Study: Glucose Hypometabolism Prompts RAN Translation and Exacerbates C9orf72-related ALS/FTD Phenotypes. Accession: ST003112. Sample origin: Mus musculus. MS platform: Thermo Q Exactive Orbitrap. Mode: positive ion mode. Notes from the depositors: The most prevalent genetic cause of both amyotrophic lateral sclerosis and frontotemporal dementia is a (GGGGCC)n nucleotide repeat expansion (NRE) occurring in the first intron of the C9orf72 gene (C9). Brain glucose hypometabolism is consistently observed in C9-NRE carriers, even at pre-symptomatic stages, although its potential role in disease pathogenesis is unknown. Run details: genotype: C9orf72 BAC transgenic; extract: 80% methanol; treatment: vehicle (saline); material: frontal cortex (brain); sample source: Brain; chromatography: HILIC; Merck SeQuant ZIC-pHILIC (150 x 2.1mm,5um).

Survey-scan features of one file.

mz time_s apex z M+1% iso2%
339.069 720 3.4e4 - - -
231.133 720 3.4e4 - - -
139.123 720 3.3e4 - - -
244.057 720 3.2e4 - - -
209.058 720 2.8e4 - - -
150.058 720 2.7e4 - - -
193.133 720 2.7e4 - - -
175.071 721 2.5e5 1 13 -
250.997 721 1.6e5 - - -
217.081 721 1.2e5 - - -
230.042 721 1.1e5 - - -
267.023 721 1.1e5 - - -
177.052 721 9.1e4 - - -
193.081 721 8.6e4 - - -
74.023 721 8.2e4 - - -
241.985 721 7.8e4 - - -
133.105 721 6.0e4 - - -
145.097 721 5.9e4 - - -
245.056 721 5.2e4 - - -
339.055 721 5.0e4 - - -
120.055 721 4.1e4 - - -
217.987 721 3.7e4 - - -
244.081 721 3.5e4 - - -
182.081 721 3.2e4 - - -
164.081 721 3.2e4 - - -
322.024 721 2.9e4 - - -
187.071 722 2.0e5 - - -
157.060 722 1.9e5 - - -
292.113 722 1.3e5 - - -
297.980 722 9.5e4 - - -
296.054 722 6.5e4 - - -
260.033 722 6.5e4 - - -
269.073 722 4.2e4 - - -
153.102 722 4.0e4 - - -
255.028 722 3.3e4 - - -
277.095 722 3.1e4 - - -
150.091 722 3.0e4 - - -
550.107 722 2.9e4 - - -
357.110 722 2.6e4 - - -
97.028 722 2.6e4 - - -
241.129 722 2.5e4 - - -
276.014 724 1.7e5 - - -
262.139 724 1.4e5 - - -
564.096 724 1.1e5 - - -
174.127 724 8.9e4 - - -
389.048 724 7.8e4 - - -
79.989 724 5.6e4 - - -
185.114 724 5.5e4 - - -
156.026 724 5.2e4 - - -
582.059 724 4.6e4 - - -
174.112 724 3.3e4 - - -
236.072 724 3.1e4 - - -
164.070 724 3.1e4 - - -
141.102 724 3.0e4 - - -
84.057 724 3.0e4 - - -
216.160 724 2.9e4 - - -
212.031 724 2.6e4 - - -
330.071 725 3.8e5 - - -
159.048 725 2.7e5 1 12 -
199.034 725 1.2e5 - - -
304.160 725 1.1e5 - - -
182.063 725 1.0e5 - - -
500.089 725 9.4e4 - - -
276.154 725 9.3e4 - - -
254.032 725 8.7e4 - - -
346.046 725 6.7e4 - - -
257.041 725 5.6e4 - - -
223.089 725 5.6e4 - - -
206.157 725 4.9e4 - - -
309.164 725 4.4e4 - - -
135.041 725 4.3e4 - - -
279.117 725 3.9e4 - - -
330.984 725 3.7e4 - - -
162.021 725 3.2e4 - - -
191.066 726 3.9e5 1 9 -
395.066 726 9.9e4 - - -
466.061 726 6.4e4 - - -
484.275 726 4.9e4 - - -
239.031 726 4.4e4 - - -
176.091 726 3.5e4 - - -
146.165 726 3.4e4 - - -
246.133 726 2.5e4 - - -
342.068 727 1.3e5 - - -
239.138 727 1.3e5 - - -
290.134 727 1.1e5 - - -
116.107 727 9.8e4 - - -
179.063 727 6.8e4 - - -
213.047 727 6.1e4 - - -
160.096 727 5.3e4 - - -
569.054 727 5.1e4 - - -
257.089 727 5.0e4 - - -
210.075 727 4.8e4 - - -
346.159 727 3.3e4 - - -
522.071 727 2.8e4 - - -
205.154 728 4.0e5 - - -
219.097 728 2.2e5 - - -
212.042 728 1.9e5 - - -
221.076 728 1.6e5 - - -
347.024 728 8.0e4 - - -
235.992 728 5.4e4 - - -
331.075 728 4.7e4 - - -
251.069 728 4.1e4 - - -
389.131 728 4.0e4 - - -
108.068 728 3.0e4 - - -
520.180 728 2.5e4 - - -
159.076 728 2.1e4 - - -
220.018 730 2.3e5 1 10 -
506.012 730 4.1e4 - - -
392.286 730 3.4e4 - - -
198.075 730 2.6e4 - - -
395.053 730 2.0e4 - - -
361.037 730 1.8e4 - - -
216.086 731 3.6e5 1 12 -
285.120 731 9.1e4 - - -
357.054 731 6.2e4 - - -
405.198 731 5.1e4 - - -
383.216 731 4.8e4 - - -
122.081 731 4.5e4 - - -
170.081 731 3.9e4 - - -
234.110 731 3.9e4 - - -
256.164 731 3.7e4 - - -
227.114 731 3.1e4 - - -
188.091 731 2.4e4 - - -
313.174 731 2.3e4 - - -
450.017 732 1.6e5 - - -
615.152 732 8.8e4 1 30 -
178.105 732 4.8e4 - - -
245.041 732 4.4e4 - - -
588.084 732 3.9e4 - - -
140.001 732 3.0e4 - - -
227.060 732 2.7e4 - - -
417.047 732 2.3e4 - - -
365.206 732 2.1e4 - - -
241.048 733 2.7e5 1 7 -
338.075 733 1.6e5 - - -
469.048 733 1.3e5 - - -
285.068 733 9.8e4 - - -
346.039 733 7.8e4 - - -
319.123 733 3.9e4 - - -
245.076 733 3.6e4 - - -
205.118 734 3.3e5 - - -
263.086 734 5.4e4 - - -
284.085 734 3.0e4 - - -
230.149 734 2.9e4 - - -
145.133 734 2.8e4 - - -
165.065 734 2.6e4 - - -
130.061 734 2.6e4 - - -
183.061 734 2.4e4 - - -
170.117 734 2.3e4 - - -
177.102 736 3.6e5 - - -
290.145 736 5.4e4 - - -
163.125 736 3.2e4 - - -
394.126 736 2.7e4 - - -
749.104 736 2.3e4 - - -
625.113 737 3.7e5 1 23 7
630.069 737 1.4e5 1 20 -
190.107 737 1.3e5 - - -
244.092 737 1.2e5 - - -
161.078 737 5.6e4 - - -
140.037 737 4.6e4 - - -
405.008 737 3.8e4 - - -
620.098 737 3.8e4 - - -
709.933 737 3.7e4 - - -
130.097 737 3.6e4 - - -
652.050 737 3.5e4 - - -
524.101 737 3.4e4 - - -
113.090 737 2.8e4 - - -
147.082 737 2.4e4 - - -
136.087 737 2.0e4 - - -
174.033 737 2.0e4 - - -
182.092 737 1.8e4 - - -
422.034 738 8.7e4 - - -
237.107 738 7.6e4 - - -
153.077 738 3.0e4 - - -
795.111 738 2.1e4 - - -
119.081 738 2.0e4 - - -
371.035 739 1.7e5 - - -
233.041 739 7.8e4 - - -
273.147 739 4.8e4 - - -
130.122 739 3.2e4 - - -
163.139 739 3.0e4 - - -
490.072 739 2.5e4 - - -
247.093 741 7.7e4 - - -
255.063 741 7.0e4 - - -
351.040 741 4.1e4 - - -
204.122 741 3.4e4 - - -
710.220 741 3.0e4 - - -
195.087 741 2.1e4 - - -
447.030 742 7.4e4 - - -
188.055 742 6.1e4 - - -
212.084 742 5.6e4 - - -
249.054 742 4.2e4 - - -
154.061 742 2.3e4 - - -
706.063 743 7.1e4 - - -
215.094 743 2.6e4 - - -
666.927 743 2.4e4 - - -
579.071 743 1.9e4 - - -
183.076 743 1.8e4 - - -
144.065 744 3.3e5 1 7 -
126.055 744 3.3e5 - - -
487.115 744 2.3e5 1 17 8
168.065 744 2.3e5 - - -
140.070 744 3.8e4 - - -
459.901 744 3.3e4 - - -
217.987 744 2.7e4 - - -
127.039 744 2.5e4 - - -
108.044 744 1.9e4 - - -
231.026 746 3.3e5 - - -
140.010 746 1.1e5 - - -
316.960 746 3.5e4 - - -
373.910 746 3.0e4 - - -
195.005 746 2.9e4 - - -
396.859 746 2.5e4 - - -
514.835 746 2.4e4 - - -
472.906 746 2.1e4 - - -
300.982 746 2.0e4 - - -
213.015 747 3.3e5 1 6 -
97.028 747 1.5e5 - - -
116.010 747 7.8e4 - - -
196.960 747 6.8e4 - - -
98.984 747 6.6e4 - - -
400.899 747 6.4e4 - - -
260.010 747 3.5e4 - - -
414.883 747 3.3e4 - - -
279.004 747 3.3e4 - - -
409.940 747 3.3e4 - - -
263.027 747 3.1e4 - - -
507.917 747 2.7e4 - - -
103.955 747 2.7e4 - - -
218.942 747 2.5e4 - - -
278.097 747 2.4e4 - - -
213.987 747 2.3e4 - - -
629.839 747 2.0e4 - - -
416.859 748 4.0e5 1 6 -
433.885 748 2.7e5 1 6 -
438.841 748 2.6e5 - - -
253.007 748 2.3e5 - - -
336.893 748 2.1e5 - - -
112.050 748 1.5e5 - - -
254.041 748 1.2e5 - - -
353.919 748 1.0e5 - - -
248.087 748 8.1e4 - - -
256.927 748 5.8e4 - - -
292.078 748 4.5e4 - - -
450.924 748 4.5e4 - - -
573.818 748 4.3e4 - - -
540.832 748 3.8e4 - - -
218.983 748 3.6e4 - - -
654.767 748 3.4e4 - - -
287.063 748 2.8e4 - - -
357.932 748 2.8e4 - - -
370.958 748 2.6e4 - - -
414.895 748 2.4e4 - - -
493.852 748 2.3e4 - - -
392.913 748 2.1e4 - - -
294.937 748 2.0e4 - - -
194.048 749 1.2e5 - - -
262.138 749 4.3e4 - - -
531.862 749 4.0e4 - - -
116.052 749 3.9e4 - - -
578.772 749 2.8e4 - - -
308.108 749 2.7e4 - - -
477.911 749 2.6e4 - - -
430.860 749 2.5e4 - - -
476.825 749 1.8e4 - - -
120.966 749 1.8e4 - - -
304.078 751 2.9e4 - - -
251.184 751 2.5e4 - - -
191.065 752 1.5e5 - - -
460.822 752 5.2e4 - - -
176.961 752 5.1e4 - - -
263.052 752 3.5e4 - - -
301.151 752 2.3e4 - - -
676.750 752 1.8e4 - - -
291.129 753 2.0e5 1 11 -
278.062 753 1.1e5 - - -
260.052 753 5.8e4 - - -
416.871 753 5.6e4 - - -
145.049 753 3.4e4 - - -
432.367 753 2.1e4 - - -
556.791 753 1.8e4 - - -
243.026 755 2.4e5 1 7 -
163.139 755 2.9e4 - - -
165.008 755 2.0e4 - - -
192.032 756 2.0e5 - - -
212.086 756 4.7e4 - - -
109.028 756 3.3e4 - - -
276.107 756 3.0e4 - - -
498.807 756 2.2e4 - - -
259.189 756 2.0e4 - - -
358.875 757 8.9e4 - - -
369.248 757 6.3e4 - - -
185.128 757 4.3e4 - - -
146.027 757 3.6e4 - - -
446.104 757 2.8e4 - - -
218.065 757 2.7e4 - - -
207.005 757 2.2e4 - - -
87.063 757 2.2e4 - - -
242.230 757 2.0e4 - - -
132.072 757 2.0e4 - - -
284.010 757 1.8e4 - - -
562.153 758 1.3e5 1 21 -
206.065 758 7.7e4 - - -
283.018 758 7.5e4 - - -
484.115 758 1.9e4 - - -
256.100 760 5.7e4 - - -
323.089 760 5.0e4 - - -
338.900 760 2.2e4 - - -
261.036 761 1.7e5 - - -
375.222 762 3.1e4 - - -
404.094 762 3.0e4 - - -
243.073 764 1.0e5 - - -
188.115 765 5.6e4 - - -
140.037 765 1.9e4 - - -
348.139 765 1.8e4 - - -
237.015 766 2.7e5 - - -
308.073 766 2.3e5 - - -
316.078 766 2.3e5 1 13 -
313.028 766 2.1e5 1 8 -
291.046 766 1.7e5 1 9 -
290.062 766 1.2e5 - - -
140.994 766 4.4e4 - - -
191.010 766 3.1e4 - - -
139.038 766 2.9e4 - - -
182.021 766 2.1e4 - - -
255.025 767 4.6e4 - - -
186.148 767 2.0e4 - - -
321.057 769 5.6e4 - - -
76.076 769 4.4e4 - - -
459.114 769 3.3e4 - - -
432.987 769 2.2e4 - - -
303.046 770 1.5e5 - - -
238.018 770 2.1e4 - - -
179.081 770 1.9e4 - - -
357.248 771 5.7e4 - - -
179.127 771 4.9e4 - - -
343.039 771 3.0e4 - - -
380.857 773 4.7e4 - - -
163.126 773 3.4e4 - - -
137.107 773 2.9e4 - - -
129.146 773 1.8e4 - - -
449.075 774 6.3e4 - - -
212.086 774 4.0e4 - - -
354.283 774 1.9e4 - - -
219.169 775 2.9e4 - - -
374.154 775 2.3e4 - - -
300.890 777 3.1e4 - - -
278.909 777 2.4e4 - - -
478.834 777 2.1e4 - - -
178.105 777 2.1e4 - - -
273.047 778 6.3e4 - - -
164.929 778 2.8e4 - - -
141.102 778 2.6e4 - - -
380.111 778 2.2e4 - - -
240.924 779 6.1e4 - - -
228.195 780 6.6e4 - - -
161.128 780 5.5e4 - - -
305.079 780 4.7e4 - - -
262.906 780 4.3e4 - - -
190.097 780 4.2e4 - - -
212.104 780 3.2e4 - - -
210.169 780 2.7e4 - - -
232.169 780 2.2e4 - - -
189.148 782 6.7e4 - - -
248.169 782 6.4e4 - - -
120.102 782 4.0e4 - - -
193.097 782 2.5e4 - - -
163.125 783 3.6e4 - - -
431.175 783 3.0e4 - - -
182.138 783 1.8e4 - - -
346.123 784 4.3e4 - - -
119.081 784 2.5e4 - - -
405.160 786 6.5e4 - - -
442.041 786 4.3e4 - - -
522.007 786 4.0e4 - - -
214.179 786 3.2e4 - - -
484.022 786 2.2e4 - - -
144.138 787 6.8e4 - - -
506.004 787 4.3e4 - - -
213.123 787 4.3e4 - - -
402.020 787 3.0e4 - - -
408.027 787 2.7e4 - - -
543.989 787 2.6e4 - - -
291.117 787 2.3e4 - - -
152.056 788 3.3e5 1 6 6
190.156 788 1.0e5 - - -
727.120 788 9.0e4 - - -
422.104 788 2.6e4 - - -
373.320 788 2.2e4 - - -
115.063 788 2.1e4 - - -
623.954 788 2.1e4 - - -
113.034 788 1.8e4 - - -
189.152 789 7.1e4 - - -
462.040 789 2.8e4 - - -
100.039 789 2.7e4 - - -
234.169 789 2.3e4 - - -
168.076 789 2.3e4 - - -
178.086 789 1.8e4 - - -
262.050 791 6.0e4 - - -
519.177 791 5.1e4 - - -
